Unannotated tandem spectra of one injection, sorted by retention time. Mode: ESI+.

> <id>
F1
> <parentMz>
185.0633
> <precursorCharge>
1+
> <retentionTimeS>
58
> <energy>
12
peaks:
127.0224=999
128.0227=193
129.0200=47
//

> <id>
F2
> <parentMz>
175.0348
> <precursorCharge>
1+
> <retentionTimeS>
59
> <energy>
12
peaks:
116.9937=999
117.9946=256
118.9910=164
117.0160=77
101.0165=35
//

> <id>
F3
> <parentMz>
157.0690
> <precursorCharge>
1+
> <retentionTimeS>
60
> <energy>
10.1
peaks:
100.0300=999
139.0596=908
140.0532=782
114.9816=750
141.0377=497
101.0266=365
116.9933=338
127.0222=318
116.0105=267
114.9454=214
157.0699=179
113.9618=165
117.0390=162
126.9647=137
107.0434=92
102.0127=86
139.0065=83
129.0015=80
155.0337=77
113.9867=77
112.9861=49
100.9601=44
//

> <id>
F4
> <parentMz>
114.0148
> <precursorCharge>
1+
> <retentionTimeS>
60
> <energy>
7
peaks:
114.0150=999
113.9601=728
113.8986=463
//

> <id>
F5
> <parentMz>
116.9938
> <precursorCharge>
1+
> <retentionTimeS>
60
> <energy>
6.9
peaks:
116.9936=999
100.0293=649
//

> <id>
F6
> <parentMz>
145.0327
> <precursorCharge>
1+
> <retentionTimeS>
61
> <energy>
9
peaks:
127.0221=999
128.0225=194
129.0199=30
//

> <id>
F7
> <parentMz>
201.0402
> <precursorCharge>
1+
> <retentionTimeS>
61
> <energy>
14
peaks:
127.0222=999
142.9994=822
143.0347=275
142.0387=266
143.9949=237
114.9831=176
141.0376=110
115.9926=65
141.9210=50
101.0057=43
115.9753=37
100.9569=31
//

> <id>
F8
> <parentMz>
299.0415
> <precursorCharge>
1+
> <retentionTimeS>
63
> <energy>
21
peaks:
182.9576=999
179.1055=369
199.0830=321
182.8748=315
141.1451=235
184.8294=177
//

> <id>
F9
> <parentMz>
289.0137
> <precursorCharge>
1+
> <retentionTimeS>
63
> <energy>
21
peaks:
172.9286=999
128.9432=876
223.0008=615
117.9946=534
132.9673=328
174.9262=238
//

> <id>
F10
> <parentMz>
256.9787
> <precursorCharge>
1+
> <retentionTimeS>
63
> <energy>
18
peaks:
142.9984=999
158.9653=271
139.9230=206
154.9644=178
140.0530=177
154.9835=76
//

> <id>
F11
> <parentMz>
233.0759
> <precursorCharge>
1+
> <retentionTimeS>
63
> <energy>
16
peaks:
116.9935=999
118.9900=233
117.9940=123
176.0368=31
//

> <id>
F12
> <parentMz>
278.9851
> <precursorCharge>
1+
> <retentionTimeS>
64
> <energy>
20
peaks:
127.0157=999
169.0665=520
220.9394=167
//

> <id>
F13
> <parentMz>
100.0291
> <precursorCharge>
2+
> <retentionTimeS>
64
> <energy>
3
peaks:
101.1037=999
//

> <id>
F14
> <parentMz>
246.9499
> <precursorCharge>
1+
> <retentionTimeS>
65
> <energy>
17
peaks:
189.0706=999
129.9922=798
144.9824=768
188.0754=625
158.0796=514
213.0596=368
114.0585=320
102.0606=258
131.0187=257
205.0535=168
129.0015=167
//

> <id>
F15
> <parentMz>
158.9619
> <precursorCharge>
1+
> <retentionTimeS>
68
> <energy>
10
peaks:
158.9610=999
159.0576=340
//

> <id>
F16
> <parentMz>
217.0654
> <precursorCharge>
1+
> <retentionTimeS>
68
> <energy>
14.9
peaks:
217.0657=999
159.0612=342
155.1226=313
138.0918=196
155.0684=106
156.0982=70
160.0958=60
//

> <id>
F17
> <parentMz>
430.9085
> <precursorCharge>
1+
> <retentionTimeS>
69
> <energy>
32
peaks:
158.9620=999
119.9998=238
429.2070=219
192.9456=219
282.2006=215
203.0487=207
178.9418=179
225.0686=144
154.9866=135
199.9859=103
162.0446=98
248.9797=96
219.1054=80
333.1399=58
159.9709=56
//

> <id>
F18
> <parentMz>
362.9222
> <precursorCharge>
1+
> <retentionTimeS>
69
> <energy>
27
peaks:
158.9601=999
244.0754=679
101.0584=483
143.0292=350
154.0466=305
201.0086=302
202.0672=217
124.0316=216
275.0907=216
199.0783=197
305.0763=183
242.0933=128
104.9956=115
185.0378=106
200.9478=103
361.2191=96
224.9941=93
273.1389=91
144.0642=64
274.0862=63
327.1496=54
187.0499=51
//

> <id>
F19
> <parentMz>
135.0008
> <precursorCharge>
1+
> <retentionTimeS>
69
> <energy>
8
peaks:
135.0008=999
104.0455=58
119.0475=20
//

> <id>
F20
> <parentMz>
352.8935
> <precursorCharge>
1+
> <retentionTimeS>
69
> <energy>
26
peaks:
149.0181=999
217.1281=591
158.9615=585
172.1505=550
286.1747=501
233.0431=419
102.0774=375
241.1185=150
170.1368=100
155.9979=50
//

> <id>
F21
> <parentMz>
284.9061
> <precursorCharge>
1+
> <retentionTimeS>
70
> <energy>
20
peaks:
149.0165=999
158.9611=761
135.0029=542
172.0908=522
237.1172=503
134.0943=501
170.0921=454
146.0780=311
124.9517=304
136.0734=274
252.0831=232
283.0666=216
131.1152=185
170.0224=176
104.9888=173
152.0518=171
267.1296=156
239.1056=130
107.0463=130
126.0761=94
224.0275=80
134.0538=57
//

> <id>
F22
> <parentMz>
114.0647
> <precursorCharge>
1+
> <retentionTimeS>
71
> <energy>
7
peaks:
114.0645=999
114.1046=10
//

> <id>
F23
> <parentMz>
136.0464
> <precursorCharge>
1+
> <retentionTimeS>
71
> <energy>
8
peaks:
136.0460=999
116.9931=20
//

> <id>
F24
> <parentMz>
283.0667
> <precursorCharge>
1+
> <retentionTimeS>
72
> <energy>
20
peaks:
283.0661=999
150.0756=213
102.0901=24
139.1175=23
140.9550=21
200.0903=19
151.0785=18
158.9611=18
157.1309=18
109.0454=17
219.1060=15
225.0738=11
146.0781=10
120.0010=10
217.0895=9
//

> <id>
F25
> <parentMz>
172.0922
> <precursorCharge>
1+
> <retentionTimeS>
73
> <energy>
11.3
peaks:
114.0647=999
172.0913=523
100.0740=174
158.0603=132
115.0691=124
111.0892=121
112.1106=39
113.1046=35
141.0996=30
//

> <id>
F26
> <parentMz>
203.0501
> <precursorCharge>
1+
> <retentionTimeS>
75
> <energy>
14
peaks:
203.0495=999
112.0740=202
144.0772=188
160.0605=188
146.0570=161
100.0733=98
118.0655=88
164.9165=86
188.0658=67
104.0586=63
116.0758=45
128.0184=19
//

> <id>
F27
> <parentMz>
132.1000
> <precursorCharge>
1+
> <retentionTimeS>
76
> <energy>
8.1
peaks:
132.0995=999
104.0561=205
103.0524=183
114.0638=165
114.0915=103
117.0572=42
114.1213=17
//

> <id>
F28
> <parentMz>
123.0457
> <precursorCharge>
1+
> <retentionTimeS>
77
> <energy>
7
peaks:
123.0471=999
122.8853=96
122.0414=86
122.0917=45
123.1228=27
122.0644=15
//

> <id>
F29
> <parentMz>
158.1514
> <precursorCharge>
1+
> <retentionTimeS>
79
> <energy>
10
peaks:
158.1514=999
142.0617=53
101.0233=40
112.0819=39
116.0711=30
102.0905=29
114.9825=27
140.1292=26
101.0583=25
123.1171=18
115.9762=16
100.0282=16
100.0461=9
103.0954=8
117.0746=7
//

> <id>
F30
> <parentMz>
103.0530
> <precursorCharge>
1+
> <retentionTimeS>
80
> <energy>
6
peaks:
103.0531=999
102.0494=41
103.1336=26
102.0901=19
//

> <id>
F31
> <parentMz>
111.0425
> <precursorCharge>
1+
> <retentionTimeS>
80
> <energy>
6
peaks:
111.0427=999
111.0801=76
110.0699=68
110.9737=19
//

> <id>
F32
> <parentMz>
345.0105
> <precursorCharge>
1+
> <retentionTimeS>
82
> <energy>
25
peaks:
251.0292=999
125.0030=396
133.0210=373
164.9173=360
252.0290=340
170.0479=319
127.0367=263
114.0622=256
167.0664=239
140.9124=239
182.0774=231
289.0040=196
177.0466=192
149.0352=192
246.9615=189
243.8980=186
230.8536=182
184.1411=182
123.0399=167
213.9921=160
228.9782=150
140.0343=145
//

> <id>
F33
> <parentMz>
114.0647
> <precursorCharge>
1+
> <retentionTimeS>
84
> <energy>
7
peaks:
114.0653=999
114.5276=14
//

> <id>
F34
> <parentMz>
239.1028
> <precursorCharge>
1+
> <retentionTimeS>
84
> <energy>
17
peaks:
239.1022=999
131.1157=343
152.0352=76
112.0963=43
132.1215=37
120.0087=24
138.9619=23
134.0257=19
101.0301=18
164.0328=18
176.0578=18
135.0272=16
167.0621=14
108.0077=14
182.0069=13
141.1371=11
192.0508=11
//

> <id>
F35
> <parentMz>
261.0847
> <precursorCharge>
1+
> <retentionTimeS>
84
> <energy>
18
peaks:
261.0833=999
157.1315=202
142.9359=80
203.0484=74
146.9971=68
232.0980=64
182.0682=62
112.0959=59
243.0589=56
110.9743=55
112.0078=53
102.9132=40
198.9702=40
140.9839=40
108.0100=38
181.1247=37
242.0983=37
143.1173=35
116.1058=34
201.9634=33
174.0153=29
153.0971=29
//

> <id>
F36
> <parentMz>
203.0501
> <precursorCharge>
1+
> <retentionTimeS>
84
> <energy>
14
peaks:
146.0580=999
203.0496=253
158.1265=166
127.0233=139
121.0248=122
147.0773=91
133.0950=77
125.0997=75
135.0071=68
145.0999=62
121.9782=61
115.9655=61
128.0224=60
126.0519=60
160.0912=56
194.0111=52
144.9914=52
132.0765=49
188.0660=49
116.0645=43
100.0733=41
185.0730=32
//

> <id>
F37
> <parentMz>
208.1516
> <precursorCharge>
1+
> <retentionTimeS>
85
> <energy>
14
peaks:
146.1154=999
208.1527=925
148.9425=261
150.1099=161
120.0785=132
150.9403=125
107.0468=110
132.0999=103
136.0737=102
146.0611=102
160.9566=99
120.0425=91
149.0569=75
145.0995=71
162.0283=65
149.9378=59
101.0406=58
122.9975=50
121.0010=49
132.0414=49
147.0226=47
151.0316=46
//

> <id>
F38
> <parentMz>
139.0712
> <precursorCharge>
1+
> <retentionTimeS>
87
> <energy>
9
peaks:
139.0727=999
121.0234=226
122.0221=117
123.1172=91
//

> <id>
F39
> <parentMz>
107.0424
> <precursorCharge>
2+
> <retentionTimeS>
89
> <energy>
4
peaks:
109.1002=999
108.6928=142
//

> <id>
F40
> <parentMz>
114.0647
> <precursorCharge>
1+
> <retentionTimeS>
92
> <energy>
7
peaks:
114.0645=999
100.9378=19
//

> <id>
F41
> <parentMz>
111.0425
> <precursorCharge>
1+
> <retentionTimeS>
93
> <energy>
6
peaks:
111.0419=999
111.0785=86
110.0996=17
111.1140=10
//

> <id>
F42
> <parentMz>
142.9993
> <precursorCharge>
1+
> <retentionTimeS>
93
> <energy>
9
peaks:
126.0902=999
103.9530=538
116.0607=368
124.0707=325
127.0235=305
126.1262=252
117.0647=182
100.0318=162
143.0006=113
128.0617=99
113.0157=61
//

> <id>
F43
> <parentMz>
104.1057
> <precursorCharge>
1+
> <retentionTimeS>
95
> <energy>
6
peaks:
104.1058=999
103.0530=14
//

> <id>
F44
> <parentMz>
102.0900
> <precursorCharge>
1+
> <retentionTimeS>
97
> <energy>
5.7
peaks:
102.0894=999
102.1253=121
102.1569=19
//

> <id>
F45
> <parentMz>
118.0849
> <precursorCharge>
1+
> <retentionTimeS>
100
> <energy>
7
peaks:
118.0848=999
103.0532=15
//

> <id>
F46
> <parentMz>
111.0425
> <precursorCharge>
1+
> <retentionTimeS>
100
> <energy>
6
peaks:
111.0428=999
110.0933=41
111.0877=13
110.0623=10
//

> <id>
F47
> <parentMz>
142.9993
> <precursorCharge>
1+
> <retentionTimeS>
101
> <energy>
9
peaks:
126.0903=999
116.0595=751
115.0520=732
103.0530=552
126.1246=442
110.9592=322
100.0175=264
114.0882=146
//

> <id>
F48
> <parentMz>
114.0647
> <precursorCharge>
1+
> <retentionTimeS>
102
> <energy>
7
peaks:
114.0646=999
113.1075=178
112.9972=100
114.1255=48
114.0867=47
//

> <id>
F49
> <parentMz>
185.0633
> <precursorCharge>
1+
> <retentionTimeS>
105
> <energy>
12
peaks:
127.0218=999
142.1202=289
128.0218=121
129.0210=120
130.0860=99
168.1363=77
126.1244=61
110.0049=56
143.0003=54
142.0620=51
124.0364=44
145.0285=40
143.0799=37
141.1401=36
124.1092=34
//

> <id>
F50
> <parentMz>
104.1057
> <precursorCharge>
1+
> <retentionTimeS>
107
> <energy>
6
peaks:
104.1060=999
104.1625=16
104.1448=13
//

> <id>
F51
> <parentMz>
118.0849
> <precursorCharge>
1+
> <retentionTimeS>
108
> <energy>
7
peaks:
118.0851=999
101.0196=7
//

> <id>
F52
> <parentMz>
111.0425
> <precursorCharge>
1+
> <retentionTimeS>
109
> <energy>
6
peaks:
111.0425=999
111.0783=102
111.1244=6
//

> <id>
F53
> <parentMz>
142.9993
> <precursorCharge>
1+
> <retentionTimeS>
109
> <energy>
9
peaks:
116.0539=999
143.0013=952
127.0519=764
118.0618=515
101.9563=342
102.0799=303
102.8834=298
108.0764=140
//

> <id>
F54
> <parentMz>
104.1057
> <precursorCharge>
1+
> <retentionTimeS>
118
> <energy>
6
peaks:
104.1057=999
104.0698=6
//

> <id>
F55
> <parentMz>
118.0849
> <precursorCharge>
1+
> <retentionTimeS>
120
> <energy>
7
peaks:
118.0849=999
103.0489=14
//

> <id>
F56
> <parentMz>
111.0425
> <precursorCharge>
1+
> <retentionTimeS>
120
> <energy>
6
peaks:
111.0423=999
111.0787=67
110.0682=50
//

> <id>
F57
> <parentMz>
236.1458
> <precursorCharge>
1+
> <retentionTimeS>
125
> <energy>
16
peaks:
236.1462=999
195.0844=205
138.0630=78
118.9886=57
196.0858=53
143.0632=43
118.0826=39
178.9938=35
131.0675=32
136.8913=25
103.0366=24
120.9356=22
158.9245=21
159.0224=20
179.0658=19
175.1170=18
129.9922=17
101.9747=16
219.0749=14
221.0324=14
134.0941=13
220.0482=12
//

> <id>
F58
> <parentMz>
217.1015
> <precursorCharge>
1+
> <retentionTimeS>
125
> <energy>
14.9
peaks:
217.1021=999
114.9830=341
158.9698=175
135.9967=85
116.9931=64
111.0961=61
154.0815=53
181.1344=50
142.1189=50
100.9287=48
138.9619=47
114.1254=47
144.0736=47
198.9962=46
141.0458=46
118.0844=45
119.0285=41
112.0041=41
130.1194=38
113.9732=37
180.9842=32
111.9595=31
//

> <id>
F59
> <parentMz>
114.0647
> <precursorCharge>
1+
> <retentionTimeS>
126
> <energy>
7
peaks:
114.0637=999
112.0482=45
100.9393=25
//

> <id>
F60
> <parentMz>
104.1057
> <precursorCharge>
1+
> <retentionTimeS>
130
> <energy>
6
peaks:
104.1056=999
104.1412=5
//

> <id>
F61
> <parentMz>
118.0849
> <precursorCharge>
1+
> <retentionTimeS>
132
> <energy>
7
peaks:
118.0848=999
101.0231=7
//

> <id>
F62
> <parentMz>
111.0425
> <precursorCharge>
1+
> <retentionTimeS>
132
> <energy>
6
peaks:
111.0422=999
111.0778=98
110.0576=16
111.3019=16
//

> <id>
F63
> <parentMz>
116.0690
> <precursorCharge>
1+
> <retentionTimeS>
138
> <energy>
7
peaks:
116.0691=999
103.0600=14
//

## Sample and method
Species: Homo sapiens
Instrument: Agilent 6550 QTOF
Method: RPLC positive mode
Material: follicular fluid
Sample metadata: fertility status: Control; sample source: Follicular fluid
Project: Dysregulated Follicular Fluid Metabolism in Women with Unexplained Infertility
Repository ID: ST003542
